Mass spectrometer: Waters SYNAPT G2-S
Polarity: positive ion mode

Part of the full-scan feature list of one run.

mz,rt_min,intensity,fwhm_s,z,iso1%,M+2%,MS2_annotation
508.375,18.05,3.2e3,6,1,30,-,
472.303,18.05,3.1e3,5,1,25,-,
339.269,18.05,2.3e3,5,1,30,-,
949.619,18.05,1.5e3,5,1,71,15,
517.331,18.05,1.3e3,5,1,24,15,
321.258,18.05,1.1e3,6,-,-,-,
451.325,18.05,8.1e2,5,-,-,-,
899.637,18.05,6.9e2,5,1,60,-,
464.283,18.07,5.4e4,5,1,23,6,
482.294,18.07,4.5e3,5,1,24,9,
500.304,18.07,3.2e3,5,1,29,7,
450.324,18.07,1.0e3,6,-,-,-,
999.603,18.07,6.9e2,4,1,55,-,
451.318,18.07,6.6e2,7,-,-,-,
538.252,18.07,2.1e3,6,1,38,7,
450.320,18.07,1.2e3,7,-,-,-,
425.075,18.07,6.0e2,6,1,33,-,
489.270,18.07,5.8e2,10,-,-,-,
268.300,18.07,5.7e2,6,-,-,-,
201.165,18.07,5.4e2,5,-,-,-,
522.285,18.08,1.2e3,6,-,-,-,
373.258,18.08,6.8e2,11,-,-,-,
551.388,18.09,7.1e2,3,-,-,-,
474.320,18.09,6.4e2,2,-,-,-,
374.256,18.10,1.4e3,3,2,37,-,
388.253,18.10,9.0e2,10,-,-,-,
466.317,18.10,7.1e2,7,-,-,-,
452.319,18.10,5.7e2,7,-,-,-,
467.283,18.10,5.1e2,8,-,-,-,
395.262,18.10,2.2e3,11,-,-,-,
633.387,18.10,5.9e2,2,-,-,-,
372.756,18.11,1.1e3,15,1,18,-,
478.268,18.11,5.0e2,3,-,-,-,
395.763,18.11,1.2e3,15,-,-,-,
335.342,18.12,9.3e2,3,-,-,-,
463.247,18.12,7.0e2,9,1,30,-,
395.766,18.13,8.6e2,4,-,-,-,
450.344,18.14,9.2e2,9,-,-,-,
490.410,18.18,5.8e2,5,-,-,-,
285.335,18.19,9.2e2,8,-,-,-,
478.265,18.19,5.2e2,5,-,-,-,
410.290,18.20,7.3e2,6,-,-,-,
473.825,18.21,1.1e3,4,-,-,-,
452.320,18.21,6.3e2,8,-,-,-,
1022.590,18.24,6.6e2,4,1,49,-,
464.284,18.24,1.2e5,5,1,24,6,
500.304,18.24,3.4e4,4,1,24,7,
482.294,18.24,2.1e4,4,1,24,4,
538.251,18.24,5.3e3,6,1,29,9,
999.601,18.24,5.2e3,3,1,48,25,
522.286,18.24,2.3e3,7,1,40,11,
339.269,18.24,2.1e3,4,1,33,-,
321.258,18.24,9.4e2,5,1,33,-,
1054.571,18.24,8.7e2,5,1,102,-,
1037.547,18.24,7.2e2,4,1,90,-,
620.255,18.24,5.7e2,6,1,26,-,
396.262,18.24,5.2e2,10,-,-,-,
558.358,18.24,5.0e2,3,-,-,-,
517.331,18.25,2.2e3,5,1,34,26,
1059.527,18.25,7.7e2,3,1,54,26,
1016.628,18.25,5.9e2,4,1,73,24,
211.148,18.25,5.8e2,3,-,-,-,
161.061,18.25,5.4e2,9,-,-,-,
467.123,18.25,5.3e2,5,1,44,-,
229.159,18.25,5.1e2,2,-,-,-,
1021.586,18.27,5.7e2,3,1,76,57,
1054.584,18.28,5.3e2,5,-,-,-,
473.323,18.28,1.9e3,10,2,53,-,
466.317,18.28,5.3e2,7,2,53,-,
450.819,18.28,9.8e2,7,2,75,-,
351.057,18.28,4.9e2,7,-,-,-,
388.254,18.29,8.0e2,9,2,42,-,
371.101,18.30,5.0e2,13,-,-,-,
268.301,18.31,6.4e2,15,-,-,-,
410.295,18.31,4.9e2,3,-,-,-,
240.233,18.32,7.6e3,5,1,17,2,
343.296,18.32,2.7e3,5,1,22,-,C19H39N2O3+
550.328,18.35,6.4e2,3,-,-,-,
346.311,18.36,6.8e2,6,-,-,-,
463.248,18.36,6.0e2,8,-,-,-,
549.332,18.37,1.2e3,25,-,-,-,
489.409,18.37,1.6e3,59,-,-,-,
450.820,18.38,6.6e2,5,-,-,-,
550.332,18.39,6.8e2,1,-,-,-,
434.242,18.39,5.3e2,5,-,-,-,
333.335,18.40,4.9e2,9,-,-,-,
450.821,18.42,7.4e2,7,-,-,-,
374.939,18.42,5.5e2,10,-,-,-,
407.221,18.42,5.2e2,1,-,-,-,
452.319,18.43,5.2e2,2,2,53,-,
434.242,18.43,5.0e2,3,-,-,-,
372.757,18.44,8.7e2,18,-,-,-,
161.061,18.44,5.0e2,7,-,-,-,
478.266,18.45,5.7e2,14,-,-,-,
463.248,18.46,5.6e2,5,-,-,-,
338.969,18.47,1.0e3,17,-,-,-,
268.299,18.51,5.9e2,6,-,-,-,
550.335,18.53,5.4e2,4,-,-,-,
452.425,18.54,6.8e2,4,-,-,-,
374.256,18.55,7.6e2,2,-,-,-,
373.257,18.55,5.0e2,3,-,-,-,
333.335,18.56,5.9e2,4,-,-,-,
467.122,18.57,5.2e2,3,-,-,-,
550.320,18.58,5.3e2,2,-,-,-,
425.078,18.62,5.1e2,2,-,-,-,
279.094,18.64,5.6e2,3,-,-,-,
309.327,18.65,8.9e2,12,-,-,-,
425.076,18.71,6.7e2,11,-,-,-,
490.412,18.71,6.4e2,20,-,-,-,
355.073,18.75,5.0e2,3,-,-,-,
158.013,18.75,7.6e2,7,-,-,-,
344.280,18.76,8.7e2,4,-,-,-,
549.334,18.77,6.8e2,2,-,-,-,
410.290,18.78,5.6e2,1,-,-,-,
549.331,18.78,7.8e2,4,1,32,-,
474.325,18.80,5.0e2,1,-,-,-,
373.256,18.81,5.2e2,2,-,-,-,
563.345,18.83,9.8e2,1,1,33,-,
563.347,18.86,8.7e2,5,-,-,-,
373.257,18.86,6.9e2,2,2,35,-,
452.424,18.88,8.1e2,4,-,-,-,
463.250,18.89,7.3e2,4,-,-,-,
473.825,18.91,9.0e2,3,-,-,-,
433.255,18.91,5.7e2,2,1,28,-,
281.051,18.91,5.4e2,7,-,-,-,
353.353,18.92,6.4e2,2,-,-,-,
272.259,18.95,7.9e2,4,1,26,-,
374.254,18.95,6.5e2,3,-,-,-,
549.331,18.99,6.6e2,3,-,-,-,
395.765,18.99,5.3e2,4,-,-,-,
563.347,19.00,8.1e2,11,-,-,-,
279.093,19.05,7.4e2,1,-,-,-,
473.823,19.05,5.1e2,4,-,-,-,
333.333,19.05,5.2e2,2,-,-,-,
454.436,19.05,5.1e2,5,-,-,-,
452.421,19.07,1.2e3,2,-,-,-,
433.255,19.09,5.3e2,1,-,-,-,
414.358,19.10,1.2e3,30,-,-,-,
467.123,19.11,5.2e2,10,-,-,-,
309.327,19.12,8.9e2,6,-,-,-,
373.257,19.12,5.0e2,3,-,-,-,
281.051,19.14,5.8e2,1,-,-,-,
434.240,19.14,5.1e2,4,-,-,-,
473.324,19.14,1.5e3,10,2,54,-,
357.279,19.15,2.6e3,4,1,23,-,
425.075,19.15,8.2e2,19,-,-,-,
491.269,19.15,7.8e2,4,-,-,-,
372.756,19.15,7.4e2,9,-,-,-,
410.290,19.15,5.9e2,2,-,-,-,
355.070,19.15,5.3e2,9,-,-,-,
466.316,19.16,6.3e2,5,-,-,-,
432.253,19.16,1.6e3,46,-,-,-,
395.762,19.16,6.3e2,2,2,54,-,
645.535,19.17,5.6e2,4,-,-,-,
451.320,19.18,5.4e2,7,-,-,-,
478.261,19.18,5.4e2,4,1,18,-,
309.328,19.24,6.2e2,1,-,-,-,
195.186,19.26,5.3e2,3,-,-,-,
355.070,19.29,5.2e2,3,-,-,-,
410.290,19.30,6.0e2,9,-,-,-,
452.421,19.31,1.1e3,25,-,-,-,
467.122,19.31,5.6e2,11,-,-,-,
451.323,19.32,6.1e2,3,-,-,-,
158.013,19.32,6.0e2,5,-,-,-,
371.101,19.32,5.9e2,7,-,-,-,
551.387,19.32,4.9e2,4,-,-,-,
353.353,19.32,6.3e2,5,1,35,-,
268.300,19.35,8.0e2,28,-,-,-,
463.248,19.35,6.0e2,5,-,-,-,
357.280,19.37,5.3e3,5,-,-,-,
305.304,19.37,1.8e3,12,1,17,-,
415.282,19.37,1.2e3,4,-,-,-,
478.265,19.37,5.3e2,4,-,-,-,
358.283,19.38,1.6e3,5,1,16,-,
451.318,19.38,6.4e2,4,-,-,-,
410.324,19.38,5.2e2,4,-,-,-,
304.300,19.39,7.8e3,16,-,-,-,
473.827,19.39,8.4e2,3,-,-,-,
351.195,19.41,6.7e2,3,-,-,-,
451.324,19.42,5.1e2,3,-,-,-,
407.221,19.42,5.1e2,3,-,-,-,
372.756,19.49,5.7e2,1,-,-,-,
346.311,19.55,5.7e2,6,1,33,-,
450.822,19.55,5.1e2,3,-,-,-,
395.761,19.56,6.3e2,1,-,-,-,
279.094,19.58,7.9e2,12,-,-,-,
158.013,19.59,5.4e2,18,-,-,-,
490.411,19.63,5.5e2,2,-,-,-,
433.257,19.72,5.9e2,1,-,-,-,
304.301,19.73,6.7e2,4,-,-,-,
478.266,19.74,5.5e2,15,-,-,-,
473.826,19.74,6.0e2,6,-,-,-,
410.291,19.76,5.5e2,2,-,-,-,
425.075,19.77,7.3e2,11,-,-,-,
268.300,19.78,6.3e2,2,-,-,-,
477.263,19.79,1.7e3,44,-,-,-,
454.437,19.79,6.7e2,6,-,-,-,
467.123,19.80,5.0e2,5,1,46,-,
490.413,19.81,5.4e2,7,-,-,-,
304.299,19.81,6.3e2,1,-,-,-,
309.327,19.82,9.9e2,25,-,-,-,
158.997,19.82,6.2e2,11,-,-,-,
471.321,19.83,5.3e2,6,-,-,-,
353.353,19.83,7.3e2,1,-,-,-,
434.240,19.83,5.5e2,7,-,-,-,
490.409,19.86,5.0e2,3,-,-,-,
489.409,19.88,1.2e3,21,-,-,-,
230.248,19.90,1.2e3,29,-,-,-,
431.192,19.94,5.3e2,4,1,28,-,
448.217,19.95,1.3e3,6,1,24,-,
355.071,19.95,5.4e2,6,-,-,-,
489.244,19.96,5.1e2,6,-,-,-,
371.327,20.00,1.5e3,6,-,-,-,
473.265,20.00,1.7e3,5,1,32,-,
268.264,20.02,2.8e3,6,1,18,-,
351.196,20.02,5.7e2,2,1,25,-,
353.353,20.03,6.1e2,7,-,-,-,
473.826,20.05,7.2e2,1,-,-,-,
450.819,20.07,6.4e2,2,-,-,-,
371.328,20.07,5.7e2,2,-,-,-,
334.338,20.11,2.7e3,34,-,-,-,
292.228,20.18,7.2e2,5,-,-,-,
399.251,20.18,1.3e3,10,1,26,-,
332.332,20.19,1.2e5,39,-,-,-,C23H42N [M]+
434.240,20.20,4.9e2,5,-,-,-,
333.335,20.22,2.5e4,36,-,-,-,
241.273,20.24,6.5e2,4,-,-,-,
478.266,20.24,5.3e2,13,-,-,-,
240.269,20.25,2.6e3,34,-,-,-,
288.254,20.28,8.1e2,5,-,-,-,
450.819,20.29,5.7e2,2,-,-,-,
434.242,20.29,5.9e2,3,-,-,-,
355.071,20.29,5.6e2,4,-,-,-,
473.825,20.29,5.3e2,3,-,-,-,
279.280,20.30,6.5e2,10,-,-,-,
515.345,20.32,6.4e2,2,-,-,-,
463.247,20.33,6.9e2,3,-,-,-,
515.350,20.35,5.9e2,2,-,-,-,
479.276,20.35,5.2e2,8,-,-,-,
478.261,20.35,5.1e2,4,-,-,-,
332.267,20.36,9.6e2,2,-,-,-,
319.285,20.36,6.0e2,11,1,25,-,
450.819,20.41,6.8e2,5,-,-,-,
434.246,20.43,5.7e2,1,-,-,-,
576.289,20.47,5.7e2,2,-,-,-,
539.210,20.48,1.0e3,4,-,-,-,
432.253,20.49,1.4e3,14,1,24,-,
242.286,20.49,5.4e2,5,-,-,-,
534.254,20.49,5.5e3,5,1,21,6,
575.281,20.49,2.1e3,5,-,-,-,
517.229,20.50,6.2e2,5,-,-,-,
395.262,20.50,7.8e2,2,-,-,-,
576.284,20.51,7.0e2,5,-,-,-,
434.240,20.52,5.0e2,4,-,-,-,
385.291,20.53,5.9e2,2,-,-,-,
351.195,20.53,5.8e2,12,1,30,-,
363.310,20.57,7.6e2,7,-,-,-,
523.302,20.57,1.3e3,10,-,-,-,
454.437,20.58,5.0e2,23,-,-,-,
385.292,20.59,1.1e3,8,-,-,-,
452.424,20.66,6.0e2,5,-,-,-,
473.324,20.67,1.1e3,8,-,-,-,
452.421,20.69,8.1e2,18,-,-,-,
434.242,20.69,5.4e2,6,-,-,-,
489.409,20.70,1.0e3,16,1,51,-,
424.364,20.70,6.3e2,6,-,-,-,
450.819,20.70,5.8e2,3,-,-,-,
240.233,20.73,1.2e3,26,1,17,-,
425.076,20.73,7.6e2,12,-,-,-,
473.826,20.75,6.3e2,3,-,-,-,
353.353,20.75,5.5e2,2,-,-,-,
567.329,20.76,1.2e3,10,-,-,-,
407.336,20.78,5.0e2,5,-,-,-,
140.002,20.79,5.9e2,4,-,-,-,
463.247,20.79,5.3e2,7,-,-,-,
451.320,20.79,5.2e2,2,-,-,-,
429.319,20.81,1.2e3,11,-,-,-,
450.818,20.81,5.4e2,2,-,-,-,
381.286,20.81,1.4e3,22,-,-,-,
478.269,20.82,5.4e2,2,-,-,-,
468.393,20.82,5.1e2,3,-,-,-,
473.346,20.83,6.5e2,4,-,-,-,
611.355,20.83,5.7e2,8,-,-,-,
372.312,20.85,7.7e2,7,1,31,-,
473.342,20.89,7.9e2,3,-,-,-,
309.327,20.91,1.1e3,28,-,-,-,
473.328,20.91,7.9e2,5,-,-,-,
512.416,20.91,5.2e2,3,-,-,-,
301.286,20.92,1.2e3,24,-,-,-,
467.122,20.92,6.0e2,14,-,-,-,
111.092,20.92,6.6e2,2,-,-,-,
434.240,20.94,5.5e2,6,-,-,-,
454.436,20.94,6.0e2,1,-,-,-,
432.253,20.97,1.6e3,52,-,-,-,
473.330,20.99,8.2e2,2,2,33,-,
450.820,21.00,7.0e2,1,-,-,-,
454.437,21.03,5.4e2,5,-,-,-,
425.075,21.08,8.2e2,19,-,-,-,
473.825,21.08,5.5e2,6,-,-,-,
452.422,21.11,5.5e2,7,-,-,-,
473.830,21.18,5.4e2,2,-,-,-,
371.102,21.20,7.6e2,5,-,-,-,
395.262,21.22,6.9e2,2,-,-,-,
450.819,21.23,6.5e2,2,1,26,-,
170.129,21.25,5.3e2,2,-,-,-,
478.266,21.25,5.9e2,4,1,34,-,
140.003,21.25,5.6e2,12,-,-,-,
614.483,21.26,5.9e2,14,-,-,-,
490.411,21.26,5.2e2,3,-,-,-,
450.819,21.29,7.3e2,3,-,-,-,
333.335,21.30,1.2e3,13,-,-,-,
473.324,21.30,1.0e3,2,2,37,-,
473.824,21.30,6.8e2,7,-,-,-,
351.195,21.31,6.0e2,15,-,-,-,
268.300,21.32,7.4e2,11,-,-,-,
454.437,21.32,5.7e2,3,1,42,-,
284.332,21.34,1.7e4,70,1,20,3,
452.421,21.34,6.0e2,6,-,-,-,
279.094,21.36,6.5e2,2,-,-,-,
478.266,21.36,6.4e2,3,-,-,-,
346.310,21.37,5.9e2,3,-,-,-,
434.241,21.41,5.1e2,4,-,-,-,
467.123,21.43,6.2e2,4,-,-,-,
240.233,21.43,6.0e2,1,-,-,-,
570.458,21.50,5.7e2,12,-,-,-,
661.317,21.51,1.0e3,4,1,47,-,
620.291,21.51,2.1e3,5,-,-,-,
346.312,21.52,4.9e2,5,-,-,-,
621.295,21.53,7.3e2,4,1,34,-,
473.829,21.54,6.1e2,2,-,-,-,
395.261,21.59,6.0e2,4,-,-,-,
620.293,21.60,5.0e2,1,-,-,-,
348.327,21.60,1.7e3,8,-,-,-,
111.092,21.60,6.1e2,2,-,-,-,
317.199,21.61,5.4e2,1,-,-,-,
425.076,21.62,1.0e3,5,-,-,-,
309.324,21.64,6.2e2,2,-,-,-,
473.324,21.66,8.9e2,10,1,32,-,
335.343,21.67,1.3e3,8,-,-,-,
346.311,21.69,7.3e2,8,1,23,-,
434.239,21.71,6.0e2,9,-,-,-,
281.052,21.73,5.5e2,4,-,-,-,
268.300,21.74,6.6e2,25,1,21,-,
503.323,21.78,5.1e2,4,-,-,-,
372.755,21.78,4.9e2,5,2,61,-,
454.437,21.78,5.0e2,9,1,29,-,
279.094,21.84,6.0e2,4,-,-,-,
658.510,21.84,5.0e2,12,-,-,-,
526.429,21.84,5.1e2,4,-,-,-,
550.318,21.85,5.1e2,1,-,-,-,
335.126,21.88,5.1e2,8,-,-,-,
570.456,21.88,5.1e2,3,-,-,-,
450.820,21.90,5.6e2,1,-,-,-,
467.123,21.91,5.9e2,3,1,50,-,
477.263,21.93,2.0e3,96,-,-,-,
434.237,21.93,5.7e2,3,-,-,-,
346.310,21.96,6.6e2,8,-,-,-,
434.243,21.97,6.0e2,3,-,-,-,
140.002,21.97,6.0e2,4,-,-,-,
450.818,21.98,5.3e2,2,-,-,-,
333.335,22.00,1.2e3,16,-,-,-,
355.070,22.00,6.8e2,14,-,-,-,
614.482,22.02,6.7e2,3,-,-,-,
348.327,22.05,4.5e3,9,1,23,-,
395.261,22.07,5.3e2,7,-,-,-,
467.122,22.07,5.6e2,8,1,36,-,
614.488,22.07,5.1e2,1,1,62,-,
570.458,22.09,5.3e2,6,1,59,-,
478.266,22.11,6.7e2,7,-,-,-,
473.825,22.11,5.6e2,1,-,-,-,
355.071,22.12,5.3e2,5,-,-,-,
450.818,22.13,5.7e2,1,-,-,-,
434.240,22.14,6.5e2,6,-,-,-,
489.409,22.15,9.9e2,16,-,-,-,
333.338,22.15,7.8e2,2,-,-,-,
381.287,22.18,1.4e3,55,-,-,-,
454.437,22.20,5.3e2,11,-,-,-,
355.070,22.22,5.8e2,10,-,-,-,
434.241,22.24,6.3e2,5,-,-,-,
395.262,22.29,6.8e2,6,1,21,-,
450.818,22.30,6.6e2,3,-,-,-,
478.266,22.30,6.5e2,4,1,35,-,
346.311,22.32,5.0e2,6,-,-,-,
570.456,22.33,5.7e2,7,-,-,-,
140.002,22.33,5.4e2,6,-,-,-,
473.319,22.35,6.1e2,2,-,-,-,
425.078,22.36,5.1e2,2,-,-,-,
450.819,22.37,5.6e2,12,-,-,-,
395.260,22.37,6.6e2,1,-,-,-,
463.248,22.40,6.7e2,4,-,-,-,
279.094,22.42,5.7e2,5,1,24,-,
473.826,22.42,5.2e2,2,-,-,-,
489.409,22.44,9.2e2,11,-,-,-,
351.195,22.47,6.6e2,11,-,-,-,
317.198,22.47,5.1e2,2,-,-,-,
395.262,22.48,5.6e2,1,-,-,-,
450.823,22.53,5.0e2,4,-,-,-,
526.432,22.58,5.2e2,3,-,-,-,
434.240,22.61,6.5e2,3,1,34,-,
434.241,22.66,7.0e2,4,-,-,-,
